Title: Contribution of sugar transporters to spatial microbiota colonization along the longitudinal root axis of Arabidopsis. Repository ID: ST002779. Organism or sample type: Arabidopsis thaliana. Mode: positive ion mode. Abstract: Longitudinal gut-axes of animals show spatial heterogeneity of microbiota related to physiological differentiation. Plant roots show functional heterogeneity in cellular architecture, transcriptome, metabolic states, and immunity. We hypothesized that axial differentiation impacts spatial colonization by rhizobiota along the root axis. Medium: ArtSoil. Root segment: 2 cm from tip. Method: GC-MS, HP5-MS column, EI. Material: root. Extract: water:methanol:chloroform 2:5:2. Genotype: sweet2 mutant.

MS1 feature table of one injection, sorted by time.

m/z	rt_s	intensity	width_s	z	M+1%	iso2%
175.0	863	1.7e3	3	-	-	-
355.0	863	1.4e3	2	-	-	-
340.9	863	1.0e3	2	-	-	-
159.0	863	9.6e2	3	-	-	-
335.1	864	2.1e3	2	1	33	20
271.0	864	1.2e3	3	-	-	-
345.1	865	1.4e3	3	-	-	-
255.0	865	9.7e2	3	-	-	-
156.0	866	2.6e3	3	-	-	-
248.9	866	1.0e3	2	-	-	-
327.0	866	4.7e3	2	1	30	29
405.1	866	3.4e3	2	1	38	21
343.0	866	1.1e3	3	-	-	-
109.9	868	1.2e3	3	-	-	-
157.0	870	5.7e3	3	-	-	-
316.1	870	3.6e3	3	1	33	-
245.1	870	2.4e3	3	-	-	-
246.0	870	1.4e3	3	-	-	-
158.0	870	1.2e3	4	-	-	-
173.0	870	7.9e3	3	1	22	-
288.0	871	1.2e3	3	1	33	-
177.0	871	1.2e3	4	-	-	-
364.2	872	5.3e3	2	1	36	19
291.0	872	2.1e3	2	-	-	-
202.0	872	2.0e3	3	-	-	-
114.0	872	1.8e3	3	-	-	-
201.0	872	2.8e3	3	-	-	-
175.0	872	1.8e3	3	-	-	-
216.1	872	1.3e3	3	-	-	-
256.0	872	1.2e3	2	-	-	-
189.0	872	8.5e3	3	-	-	-
204.0	872	4.8e3	3	-	-	-
172.0	872	3.7e3	3	-	-	-
335.1	872	3.7e3	2	1	33	18
263.1	872	2.8e3	2	-	-	-
244.0	872	1.3e3	3	-	-	-
203.0	872	1.3e3	3	-	-	-
318.0	872	1.0e3	3	-	-	-
231.0	872	2.0e3	3	-	-	-
264.0	872	1.0e3	1	-	-	-
247.1	875	6.2e3	2	1	28	12
306.1	875	2.2e3	3	-	-	-
275.1	875	8.8e3	2	-	-	-
292.1	875	6.3e3	2	1	31	14
305.1	875	5.4e3	2	-	-	-
365.2	875	3.4e3	2	1	31	13
276.1	875	3.1e3	2	-	-	-
435.2	875	1.8e3	2	1	36	22
301.1	875	1.5e3	3	-	-	-
375.1	875	1.3e3	2	-	-	-
169.0	875	1.3e3	3	-	-	-
361.1	875	1.2e3	2	1	38	-
157.0	875	8.2e3	2	-	-	-
129.0	875	6.1e3	3	-	-	-
206.0	875	4.2e3	3	-	-	-
335.1	875	3.8e3	2	-	-	-
220.1	875	2.8e3	2	-	-	-
229.0	875	2.6e3	2	-	-	-
221.0	875	2.4e3	4	-	-	-
160.0	875	2.0e3	2	-	-	-
271.0	875	1.6e3	2	-	-	-
227.0	875	1.3e3	2	-	-	-
345.1	875	1.3e3	3	-	-	-
233.0	875	1.0e3	4	-	-	-
317.1	876	8.5e3	2	-	-	-
116.0	876	7.3e3	2	-	-	-
259.1	876	5.6e3	2	-	-	-
159.0	876	5.0e3	2	-	-	-
158.0	876	4.9e3	2	-	-	-
246.1	876	4.5e3	2	-	-	-
318.1	876	3.9e3	2	-	-	-
303.1	876	3.7e3	2	1	34	-
175.0	876	3.6e3	2	-	-	-
260.1	876	3.3e3	2	-	-	-
85.0	876	2.7e3	3	-	-	-
230.1	876	2.7e3	2	-	-	-
200.0	876	2.6e3	2	-	-	-
199.0	876	2.3e3	2	-	-	-
141.0	876	2.2e3	2	-	-	-
156.0	876	1.9e3	2	-	-	-
118.0	876	1.8e3	3	-	-	-
228.0	876	1.7e3	2	-	-	-
291.0	876	1.6e3	3	-	-	-
269.0	876	1.5e3	2	-	-	-
241.0	876	1.5e3	2	-	-	-
466.2	876	1.2e3	2	1	41	-
232.0	876	1.2e3	3	-	-	-
320.1	876	1.0e3	2	-	-	-
174.0	876	9.0e3	2	-	-	-
101.0	876	8.7e3	2	-	-	-
202.1	876	8.5e3	2	-	-	-
262.1	876	8.2e3	2	-	-	-
99.0	876	8.1e3	2	-	-	-
132.0	876	6.7e3	2	-	-	-
102.0	876	5.6e3	2	-	-	-
84.0	876	4.9e3	3	-	-	-
143.0	876	4.8e3	3	-	-	-
263.1	876	4.7e3	2	-	-	-
242.1	876	4.3e3	2	-	-	-
86.0	876	4.0e3	2	-	-	-
186.1	876	4.0e3	2	-	-	-
70.0	876	3.6e3	3	-	-	-
135.0	876	3.5e3	2	1	17	11
288.1	876	3.4e3	2	-	-	-
329.1	876	2.9e3	2	-	-	-
155.0	876	2.8e3	2	-	-	-
314.0	876	2.5e3	2	-	-	-
142.0	876	2.2e3	4	-	-	-
198.0	876	2.0e3	2	-	-	-
289.1	876	2.0e3	2	-	-	-
145.0	876	1.9e3	3	-	-	-
197.0	876	1.9e3	2	-	-	-
144.0	876	1.8e3	2	-	-	-
214.0	876	1.7e3	2	-	-	-
213.0	876	1.5e3	1	-	-	-
285.0	876	1.5e3	2	-	-	-
185.0	876	1.4e3	2	-	-	-
87.9	876	1.2e3	3	-	-	-
286.0	876	1.1e3	2	-	-	-
115.0	876	5.7e3	2	-	-	-
203.0	876	5.0e3	2	-	-	-
89.0	876	5.0e3	3	-	-	-
215.0	876	3.5e3	2	-	-	-
231.0	876	3.1e3	3	-	-	-
315.1	876	2.9e3	2	-	-	-
302.1	876	2.8e3	2	-	-	-
257.0	876	2.7e3	2	-	-	-
216.1	876	2.3e3	3	-	-	-
113.0	876	2.0e3	4	-	-	-
163.0	876	1.8e3	3	-	-	-
336.1	876	1.5e3	3	1	36	-
170.0	876	1.5e3	3	-	-	-
145.1	876	1.5e3	2	-	-	-
341.0	876	1.2e3	2	-	-	-
264.0	876	1.6e3	2	-	-	-
160.9	876	1.4e3	3	-	-	-
175.9	876	1.2e3	2	-	-	-
270.0	876	1.1e3	4	-	-	-
256.0	876	1.0e3	3	-	-	-
277.1	877	8.3e3	3	1	31	17
364.2	877	6.0e3	2	-	-	-
114.0	877	3.7e3	3	-	-	-
505.2	878	1.2e3	2	1	27	-
403.2	878	3.4e3	2	-	-	-
503.2	878	3.0e3	2	-	-	-
504.2	878	1.8e3	1	-	-	-
404.2	878	1.5e3	2	-	-	-
303.0	880	1.1e3	3	-	-	-
379.1	882	1.4e3	2	-	-	-
295.0	882	1.1e3	1	-	-	-
284.0	884	9.6e2	2	-	-	-
265.1	885	5.6e3	2	-	-	-
358.1	885	4.8e3	2	-	-	-
67.0	885	3.3e3	3	-	-	-
336.1	885	2.5e3	2	-	-	-
360.1	885	2.0e3	2	1	29	26
81.0	885	1.9e3	3	-	-	-
227.0	885	1.1e3	3	-	-	-
289.0	885	1.1e3	2	-	-	-
392.1	885	1.1e3	2	-	-	-
314.0	885	9.7e2	3	-	-	-
304.1	885	4.2e3	2	-	-	-
70.0	885	3.6e3	3	-	-	-
61.0	885	3.4e3	3	-	-	-
170.0	885	3.2e3	2	-	-	-
330.1	885	3.2e3	2	-	-	-
71.1	885	2.9e3	4	-	-	-
261.1	885	2.9e3	2	-	-	-
68.0	885	1.8e3	2	-	-	-
434.2	885	1.8e3	2	1	38	25
422.2	885	1.8e3	2	1	43	-
185.0	885	1.5e3	3	-	-	-
237.0	885	1.4e3	2	-	-	-
420.2	885	1.3e3	2	-	-	-
329.0	885	1.2e3	3	-	-	-
215.1	885	8.8e3	2	-	-	-
302.1	885	8.5e3	2	-	-	-
115.0	885	8.4e3	2	-	-	-
116.1	885	8.4e3	2	-	-	-
366.2	885	8.1e3	2	1	28	8
128.1	885	7.7e3	2	-	-	-
245.1	885	7.2e3	2	-	-	-
247.1	885	6.6e3	2	-	-	-
268.1	885	6.5e3	3	-	-	-
333.1	885	6.3e3	2	-	-	-
174.1	885	5.6e3	2	-	-	-
235.1	885	5.5e3	2	-	-	-
331.1	885	5.2e3	2	-	-	-
87.0	885	5.1e3	3	-	-	-
113.0	885	5.1e3	3	-	-	-
84.0	885	4.4e3	3	-	-	-
334.2	885	4.3e3	2	-	-	-
214.0	885	4.3e3	2	-	-	-
144.0	885	3.9e3	2	-	-	-
86.0	885	3.8e3	3	-	-	-
240.1	885	3.7e3	2	-	-	-
141.0	885	3.6e3	2	-	-	-
97.0	885	3.3e3	3	-	-	-
200.0	885	3.3e3	2	-	-	-
85.0	885	3.2e3	3	-	-	-
290.1	885	2.8e3	2	-	-	-
168.0	885	2.8e3	2	-	-	-
359.1	885	2.8e3	2	-	-	-
346.1	885	2.6e3	2	-	-	-
196.0	885	2.6e3	2	-	-	-
342.1	885	2.6e3	2	-	-	-
389.2	885	2.6e3	2	-	-	-
316.1	885	2.4e3	3	-	-	-
257.1	885	2.4e3	2	-	-	-
433.2	885	2.3e3	2	-	-	-
241.1	885	2.2e3	3	-	-	-
111.0	885	2.2e3	2	-	-	-
107.0	885	2.1e3	3	-	-	-
328.1	885	1.9e3	3	-	-	-
393.1	885	1.9e3	2	-	-	-
266.0	885	1.9e3	2	-	-	-
140.0	885	1.9e3	2	-	-	-
98.0	885	1.9e3	3	-	-	-
350.1	885	1.7e3	2	-	-	-
335.1	885	1.7e3	2	-	-	-
236.0	885	1.6e3	2	-	-	-
249.0	885	1.5e3	2	-	-	-
212.0	885	1.5e3	2	-	-	-
180.0	885	1.4e3	3	-	-	-
337.1	885	1.3e3	1	-	-	-
405.1	885	1.3e3	3	-	-	-
480.2	885	1.2e3	2	-	-	-
255.0	885	1.2e3	3	-	-	-
347.1	885	1.2e3	2	-	-	-
153.0	885	1.2e3	2	-	-	-
267.0	885	1.2e3	3	-	-	-
348.1	885	1.1e3	2	-	-	-
421.1	885	1.1e3	2	-	-	-
351.1	885	1.0e3	2	-	-	-
406.0	885	1.0e3	2	-	-	-
332.1	885	8.3e3	2	-	-	-
466.2	885	7.0e3	2	1	42	24
279.1	885	6.6e3	2	1	27	-
464.2	885	6.5e3	2	1	43	-
256.1	885	6.3e3	2	-	-	-
270.1	885	5.9e3	2	-	-	-
169.0	885	5.0e3	3	-	-	-
390.2	885	4.7e3	2	1	37	-
82.0	885	4.6e3	2	-	-	-
88.0	885	4.5e3	2	-	-	-
242.1	885	4.5e3	2	-	-	-
345.1	885	4.5e3	2	-	-	-
228.1	885	4.3e3	2	-	-	-
209.0	885	4.3e3	3	-	-	-
99.0	885	4.1e3	3	-	-	-
187.0	885	4.1e3	2	-	-	-
259.1	885	3.9e3	2	-	-	-
260.1	885	3.6e3	2	-	-	-
303.1	885	3.6e3	3	-	-	-
448.2	885	3.4e3	2	1	42	30
151.0	885	3.2e3	3	-	-	-
155.0	885	2.8e3	2	-	-	-
432.2	885	2.7e3	2	-	-	-
248.1	885	2.6e3	2	-	-	-
152.0	885	2.4e3	2	-	-	-
254.0	885	2.3e3	2	-	-	-
554.3	885	2.3e3	2	1	42	-
198.0	885	2.2e3	2	-	-	-
154.0	885	2.1e3	2	-	-	-
271.1	885	2.0e3	2	-	-	-
112.0	885	2.0e3	3	-	-	-
286.0	885	2.0e3	2	1	28	-
315.1	885	1.6e3	3	-	-	-
109.9	885	1.6e3	3	-	-	-
379.1	885	1.6e3	2	1	34	-
288.0	885	1.6e3	2	-	-	-
182.0	885	1.5e3	2	-	-	-
272.1	885	1.4e3	2	-	-	-
258.0	885	1.2e3	3	-	-	-
523.2	885	1.2e3	2	-	-	-
199.0	885	1.1e3	2	-	-	-
165.9	885	1.1e3	2	-	-	-
394.1	885	1.0e3	2	-	-	-
139.0	885	9.8e2	3	-	-	-
408.2	885	9.7e2	2	-	-	-
211.0	885	1.9e3	2	-	-	-
184.0	885	1.7e3	4	-	-	-
402.1	885	9.6e2	2	-	-	-
95.0	886	1.1e3	12	-	-	-
326.9	886	1.1e3	4	-	-	-
156.0	888	3.7e3	2	-	-	-
66.9	888	1.7e3	20	-	-	-
313.2	888	1.4e3	3	-	-	-
357.0	888	9.7e2	2	-	-	-
317.2	888	3.7e3	2	1	34	-
188.1	889	7.6e3	2	-	-	-
403.1	889	2.0e3	2	1	39	-
429.1	889	1.6e3	2	-	-	-
520.3	889	1.5e3	1	1	37	-
518.3	889	4.2e3	2	1	47	-
428.2	889	2.8e3	2	-	-	-
273.0	889	1.3e3	3	-	-	-
406.1	889	1.1e3	2	-	-	-
154.0	889	3.0e3	2	-	-	-
303.1	889	2.6e3	3	1	35	-
254.0	890	1.1e3	2	-	-	-
110.0	890	1.5e3	3	-	-	-
258.0	890	1.2e3	3	-	-	-
299.2	892	4.2e3	2	-	-	-
145.0	893	1.9e3	4	-	-	-
270.0	894	1.1e3	2	-	-	-
249.0	894	1.1e3	3	-	-	-
294.0	894	9.9e2	2	-	-	-
293.1	894	2.1e3	2	-	-	-
344.1	894	1.6e3	2	-	-	-
305.1	894	6.6e3	3	-	-	-
203.0	894	3.5e3	3	-	-	-
172.1	894	3.0e3	2	-	-	-
243.0	894	2.2e3	3	-	-	-
169.0	894	2.1e3	2	-	-	-
244.1	894	2.0e3	2	-	-	-
247.1	894	1.7e3	3	-	-	-
347.1	894	1.3e3	2	1	34	-
178.0	894	1.2e3	2	-	-	-
275.1	894	1.2e3	2	-	-	-
324.1	894	1.1e3	2	-	-	-
210.0	894	1.1e3	4	-	-	-
87.9	894	9.7e2	3	-	-	-
233.1	894	8.8e3	2	-	-	-
277.1	894	7.0e3	2	-	-	-
291.1	894	6.8e3	2	1	30	-
230.1	894	6.3e3	2	-	-	-
235.1	894	4.8e3	2	1	25	15
221.1	894	4.3e3	2	-	-	-
190.0	894	4.1e3	2	-	-	-
177.0	894	3.5e3	3	-	-	-
101.0	894	3.4e3	3	-	-	-
214.0	894	3.0e3	2	-	-	-
234.1	894	3.0e3	2	-	-	-
268.1	894	3.0e3	3	-	-	-
306.1	894	2.9e3	2	-	-	-
102.1	894	2.9e3	2	-	-	-
175.0	894	2.8e3	2	-	-	-
83.0	894	2.5e3	2	-	-	-
278.1	894	2.4e3	2	-	-	-
135.0	894	2.4e3	3	-	-	-
186.0	894	2.2e3	3	-	-	-
269.1	894	2.1e3	2	-	-	-
242.0	894	2.1e3	2	-	-	-
376.2	894	1.9e3	2	-	-	-
337.1	894	1.8e3	2	1	36	-
215.0	894	1.6e3	3	-	-	-
273.0	894	1.6e3	2	-	-	-
232.1	894	1.6e3	3	-	-	-
216.1	894	1.5e3	2	-	-	-
342.1	894	1.4e3	2	-	-	-
259.1	894	1.2e3	2	-	-	-
142.0	894	1.2e3	4	-	-	-
262.1	894	1.2e3	2	-	-	-
304.0	894	1.1e3	2	-	-	-
174.0	894	1.0e3	3	-	-	-
333.1	894	1.0e3	2	-	-	-
130.0	895	5.5e3	3	-	-	-
231.1	895	4.2e3	2	-	-	-
163.0	895	4.0e3	2	-	-	-
143.0	895	3.5e3	3	-	-	-
274.1	895	2.4e3	2	-	-	-
173.0	895	2.2e3	2	-	-	-
116.0	895	1.9e3	3	-	-	-
300.1	895	1.9e3	3	-	-	-
246.1	895	1.8e3	3	-	-	-
332.1	895	1.7e3	2	-	-	-
188.0	895	1.6e3	3	-	-	-
302.1	895	1.4e3	2	-	-	-
374.1	895	1.4e3	2	1	30	-
114.0	895	1.3e3	2	-	-	-
279.0	895	1.3e3	2	-	-	-
187.0	895	1.2e3	3	-	-	-
365.1	895	1.1e3	2	-	-	-
150.9	895	1.1e3	4	-	-	-
245.0	895	1.8e3	3	-	-	-
222.0	895	1.2e3	3	-	-	-
328.0	895	1.6e3	2	-	-	-
202.0	896	3.2e3	3	-	-	-
109.9	896	1.1e3	3	-	-	-
280.1	897	1.4e3	2	-	-	-
220.0	897	1.2e3	5	-	-	-
179.0	897	1.1e3	3	-	-	-
390.1	898	1.1e3	3	1	36	22
299.2	898	1.7e3	2	-	-	-
244.1	901	4.0e3	2	-	-	-
217.1	901	7.2e3	3	-	-	-
277.0	901	9.9e2	2	-	-	-
218.0	901	2.3e3	3	-	-	-
307.1	901	2.2e3	3	-	-	-
305.1	901	1.7e3	2	-	-	-
229.1	901	1.3e3	2	-	-	-
204.0	902	2.6e3	4	-	-	-
374.1	904	3.1e3	2	1	37	19
146.1	904	1.5e3	2	-	-	-
333.1	905	2.7e3	3	-	-	-
159.9	905	1.1e3	3	-	-	-
332.1	906	4.5e3	2	-	-	-
334.0	906	1.1e3	3	-	-	-
206.0	906	9.6e2	4	-	-	-
